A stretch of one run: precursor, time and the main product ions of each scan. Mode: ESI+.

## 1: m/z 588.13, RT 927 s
85.93|14  85.98|14  89.24|16  93.36|15  100.79|12  103.77|13  116.01|14  121.74|14  122.28|21  173.54|54  173.55|79  195.32|39  205.42|13  316.46|17  323.41|15  367.13|16  496.35|18  549.96|100

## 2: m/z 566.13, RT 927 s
173.54|5  281.57|37  282.56|100  283.56|21  299.60|42  300.61|9  309.63|37  310.62|100  311.62|22  327.66|38  328.67|10  566.13|83

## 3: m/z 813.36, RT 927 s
173.54|9  239.47|8  313.58|100  314.59|29  465.71|4  539.82|15  540.83|6  552.05|39  553.06|29

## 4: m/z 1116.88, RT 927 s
107.86|4  116.32|4  127.11|4  127.24|4  158.16|6  167.48|5  170.25|6  173.54|56  173.97|7  186.49|6  194.45|5  197.57|7  239.64|7  247.65|6  289.75|6  317.30|7  398.94|7  420.00|7  457.71|11  512.25|7  569.95|100  570.95|90  611.01|41  612.02|28  793.30|7  1025.56|7

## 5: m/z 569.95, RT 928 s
89.15|77  133.22|67  173.54|6  177.29|19  327.53|5  371.60|100  553.98|7  570.14|5

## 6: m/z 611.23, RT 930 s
173.55|8  281.57|28  282.56|74  283.56|13  299.60|27  309.63|27  310.62|66  311.60|8  311.62|14  327.66|30  328.67|6  566.13|100  567.13|49  569.95|6  570.95|9

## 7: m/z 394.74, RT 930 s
89.15|45  133.22|28  177.29|5  195.32|100  196.32|5  377.70|5

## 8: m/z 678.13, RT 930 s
90.41|5  116.54|5  149.17|7  173.54|35  173.55|16  211.30|5  229.00|4  421.64|9  425.58|5  490.85|5  505.85|6  514.98|5  678.13|100

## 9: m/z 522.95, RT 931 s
73.13|4  73.84|5  88.94|5  89.65|5  93.47|6  96.04|4  96.29|5  104.72|5  117.99|5  125.28|4  173.54|9  173.55|29  176.29|5  188.32|5  255.47|5  279.95|5  282.56|8  311.60|100  312.61|25  316.56|5  358.68|5  492.88|6  523.11|39

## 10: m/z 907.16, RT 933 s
114.19|15  167.22|18  173.54|54  190.26|15  225.27|25  226.27|10  239.33|48  240.33|17  241.33|9  285.29|22  295.40|7  299.36|52  300.36|13  301.36|13  355.42|70  356.42|35  357.42|27  359.38|47  360.39|20  361.38|16  382.42|7  429.51|48  430.52|30  431.51|39  583.83|41  584.84|10  840.33|100  841.33|47

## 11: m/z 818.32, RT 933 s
173.53|5  173.54|5  173.55|15  341.61|5  353.62|16  354.62|5  408.48|4  579.86|12  580.86|6  592.08|100  593.09|81  818.32|28

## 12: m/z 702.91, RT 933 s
91.15|12  114.19|31  167.22|12  173.54|5  190.26|9  223.28|39  224.29|7  225.27|20  285.29|39  286.29|7  297.38|13  299.36|55  300.36|12  303.32|4  322.40|6  326.36|5  355.42|100  356.42|33  359.38|52  360.39|16  371.47|54  372.47|20  373.45|8  382.42|10  429.51|41  430.52|18  445.56|24  446.56|13

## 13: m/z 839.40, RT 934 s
93.37|6  93.37|8  95.18|6  109.21|5  173.54|37  265.51|5  271.25|7  301.51|5  313.58|63  314.59|20  329.35|10  339.63|42  340.63|15  465.71|5  539.82|11  540.83|6  565.86|5  566.04|7  566.87|5  578.09|26  579.10|35  583.83|100

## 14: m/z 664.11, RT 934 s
132.57|4  146.84|9  146.85|9  146.86|7  173.54|12  243.53|5  308.73|5  355.71|5  383.52|23  439.64|42  440.64|10  495.76|100  496.76|49  551.88|59  552.88|29  607.99|51  609.00|22  664.12|41

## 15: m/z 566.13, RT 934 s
173.54|4  281.57|34  282.56|100  283.56|21  299.60|34  300.61|8  309.63|33  310.62|98  311.62|24  327.66|34  328.67|8  566.13|76

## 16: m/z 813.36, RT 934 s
173.54|7  239.47|5  313.58|100  314.59|28  539.82|12  540.83|7  552.05|34  553.06|27

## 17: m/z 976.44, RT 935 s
108.88|5  113.16|5  115.58|5  123.88|4  136.36|5  145.62|5  156.51|5  173.54|100  195.32|7  224.59|6  243.26|6  289.21|8  389.41|7  402.46|7  408.33|7  496.47|9  559.91|7  634.69|7  758.93|8  840.32|31  841.33|58

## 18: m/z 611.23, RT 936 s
173.54|32  281.57|10  282.56|30  282.58|10  283.55|4  283.56|26  299.60|11  300.61|11  309.63|9  310.62|24  310.64|13  311.62|32  327.66|9  328.67|13  566.13|4  567.13|100  568.14|21

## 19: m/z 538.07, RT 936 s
281.57|34  282.56|100  283.56|21  299.60|36  300.61|10  538.07|33

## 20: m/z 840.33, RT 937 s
93.48|2  93.48|3  149.52|2  173.54|25  182.17|3  271.25|6  291.01|2  301.51|3  313.58|27  314.59|12  329.35|11  339.63|15  340.63|9  540.83|4  566.87|3  578.09|7  579.10|22  580.10|5  583.83|50  584.84|24  623.84|3  722.53|3  730.90|3  840.33|100

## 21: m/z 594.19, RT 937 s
309.63|35  310.62|100  311.62|21  327.66|33  328.67|7  594.19|40

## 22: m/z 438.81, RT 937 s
89.15|40  130.22|5  133.22|39  151.25|4  173.54|5  177.29|6  239.39|100  240.39|9  421.77|6

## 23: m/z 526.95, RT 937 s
89.15|67  133.22|69  134.22|5  173.54|6  177.29|18  221.36|4  239.39|4  283.46|5  327.53|100  328.53|19  509.91|8  526.95|15

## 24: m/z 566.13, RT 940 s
281.57|32  282.56|100  283.56|18  299.60|29  300.61|7  309.63|33  310.62|96  311.62|24  327.66|29  328.67|6  566.13|78

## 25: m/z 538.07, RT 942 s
281.57|35  282.56|100  283.56|22  299.60|37  300.61|9  538.07|38

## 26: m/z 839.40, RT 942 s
93.37|7  93.37|7  95.18|6  173.53|6  173.54|25  173.56|4  191.19|5  239.47|5  265.52|5  271.26|6  301.51|8  313.58|79  314.59|26  329.35|10  339.63|44  340.63|23  539.82|18  540.83|9  565.86|7  566.05|6  578.09|43  579.10|49  583.83|100

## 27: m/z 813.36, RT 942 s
173.55|6  239.47|8  313.58|100  314.59|30  465.71|5  539.82|16  540.83|9  552.05|42  553.06|32

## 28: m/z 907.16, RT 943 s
114.19|7  149.19|12  167.22|11  221.30|23  225.27|22  239.33|25  240.33|6  281.33|10  285.29|16  286.29|7  299.36|28  300.36|10  301.36|6  341.36|8  355.42|49  356.42|22  357.42|21  359.38|32  360.39|12  361.38|10  419.41|9  429.51|41  430.52|24  431.51|22  583.83|35  584.84|7  840.33|100  841.33|53

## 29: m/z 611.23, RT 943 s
173.54|11  281.57|25  282.56|59  283.56|10  299.60|29  300.61|4  309.63|29  310.62|66  311.62|9  327.66|31  328.67|9  566.13|100  567.13|45

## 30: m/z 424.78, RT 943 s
89.15|73  130.22|5  133.22|56  151.25|6  173.54|7  177.29|7  195.32|13  239.39|100  240.39|10  407.74|9

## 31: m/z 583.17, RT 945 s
281.57|37  282.56|100  283.56|22  299.60|44  300.61|9  538.07|68  539.07|38

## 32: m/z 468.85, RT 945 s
89.15|69  130.22|7  133.22|48  173.54|5  177.29|16  239.39|12  283.46|100  284.46|11  451.81|9  468.85|5

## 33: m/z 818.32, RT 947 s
173.55|8  353.62|18  354.62|5  579.86|10  592.08|100  593.09|79  818.32|36

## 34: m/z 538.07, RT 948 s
281.57|37  282.56|100  283.56|20  299.60|39  300.61|9  538.07|39

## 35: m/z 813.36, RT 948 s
173.55|4  239.47|7  313.58|100  314.59|30  465.71|4  539.82|17  540.83|7  552.05|43  553.06|31

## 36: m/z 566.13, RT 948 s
281.57|31  282.56|100  283.56|19  299.60|35  300.61|7  309.63|32  310.62|100  311.62|23  327.66|32  328.67|9  566.13|54

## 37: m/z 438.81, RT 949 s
89.15|52  133.22|46  151.25|4  177.29|7  239.39|100  240.39|7  357.50|13  421.77|4

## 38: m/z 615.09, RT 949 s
85.23|11  89.15|100  90.15|19  102.43|14  109.60|12  113.47|11  115.21|13  116.86|12  119.51|11  125.16|13  133.22|84  134.22|19  153.42|14  159.07|12  173.54|31  173.55|52  174.06|11  177.29|24  209.45|13  221.36|18  266.22|11  283.22|14  350.00|12  415.67|71  416.67|60  417.67|16  494.04|14  519.88|14

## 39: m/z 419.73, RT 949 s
67.67|5  71.16|73  75.47|5  81.23|5  85.19|31  87.81|6  149.17|100  150.18|12  160.65|5  171.31|7  173.53|9  173.54|69  176.02|5  180.51|5  201.31|12  202.32|8  216.59|5  285.45|7  402.62|9

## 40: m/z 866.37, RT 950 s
102.76|4  109.78|5  113.38|5  120.54|5  121.58|5  144.44|5  173.05|6  173.54|100  173.55|16  260.36|7  303.20|7  311.60|13  348.62|6  539.56|9  584.83|17  585.84|9  611.88|9  828.72|7

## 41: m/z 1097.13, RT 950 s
173.54|62  560.07|54  561.08|100  562.08|49

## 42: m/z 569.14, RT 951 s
173.54|25  281.57|44  282.56|100  283.56|29  299.60|51  300.61|11  312.63|4  538.07|66  539.07|45  569.14|5

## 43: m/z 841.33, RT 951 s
93.48|3  122.16|3  127.25|3  173.53|3  173.54|8  173.55|25  309.30|4  313.58|16  314.59|13  315.59|5  329.35|7  339.63|13  340.63|12  393.75|4  411.56|4  437.61|4  438.06|4  527.28|4  541.83|4  559.53|5  578.09|7  579.10|9  580.10|11  583.83|17  584.84|29  585.83|13  691.56|4  841.33|100

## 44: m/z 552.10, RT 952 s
173.55|5  268.53|5  282.56|85  283.56|19  295.60|100  296.59|73  296.61|28  297.59|13  313.63|70  314.64|15  552.05|5  552.10|50  552.18|14

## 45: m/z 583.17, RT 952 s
281.57|38  282.56|100  283.56|20  299.60|43  300.61|9  538.07|74  539.07|40

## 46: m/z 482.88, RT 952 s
89.15|56  130.22|5  133.22|45  173.54|8  177.29|13  195.32|4  283.46|100  284.46|16  465.84|6  482.88|7

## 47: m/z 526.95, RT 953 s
89.15|77  130.21|4  133.22|83  134.22|6  173.54|8  177.29|21  239.39|5  283.46|7  327.53|100  328.53|24  509.91|5  526.95|19

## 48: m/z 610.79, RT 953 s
91.15|9  114.19|24  167.22|10  190.26|6  239.33|39  240.33|6  281.57|13  282.56|35  285.29|28  286.29|4  299.36|30  299.60|16  300.36|6  309.63|12  310.62|31  322.40|4  327.66|10  345.32|5  355.42|100  356.42|34  371.47|4  373.45|8  415.45|6  419.41|12  538.07|8  566.13|54  610.79|24

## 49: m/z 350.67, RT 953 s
71.66|7  89.15|56  89.73|6  133.22|13  146.83|6  146.84|8  146.85|12  151.25|100  152.25|7  173.54|9  192.34|9  208.33|8  210.39|7  226.34|5  282.94|7

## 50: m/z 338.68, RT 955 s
69.14|21  71.16|15  81.15|12  83.17|23  93.13|4  95.18|13  95.99|5  97.20|23  109.21|14  111.23|14  114.20|18  121.22|10  135.25|13  149.28|10  165.14|5  173.54|35  173.55|15  200.81|4  303.61|18  310.00|4  315.08|5  321.63|29  338.68|100

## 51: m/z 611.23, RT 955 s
91.15|18  114.19|8  149.19|11  167.22|9  221.30|15  222.31|8  239.33|18  281.57|31  282.56|95  283.56|18  285.29|23  286.29|19  299.36|17  299.60|47  300.36|16  309.63|31  310.62|73  311.62|17  327.66|28  328.67|8  355.42|76  356.42|98  420.41|8  490.54|7  538.07|13  539.07|10  566.13|100  567.13|46

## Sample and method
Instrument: Orbitrap ID-X
Method: Orbitrap ID-X, positive mode, MS2
Run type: blank
Title: DOM Interlab-LCMS 2021 - lab13
Tags: DOM, Interlab study
Repository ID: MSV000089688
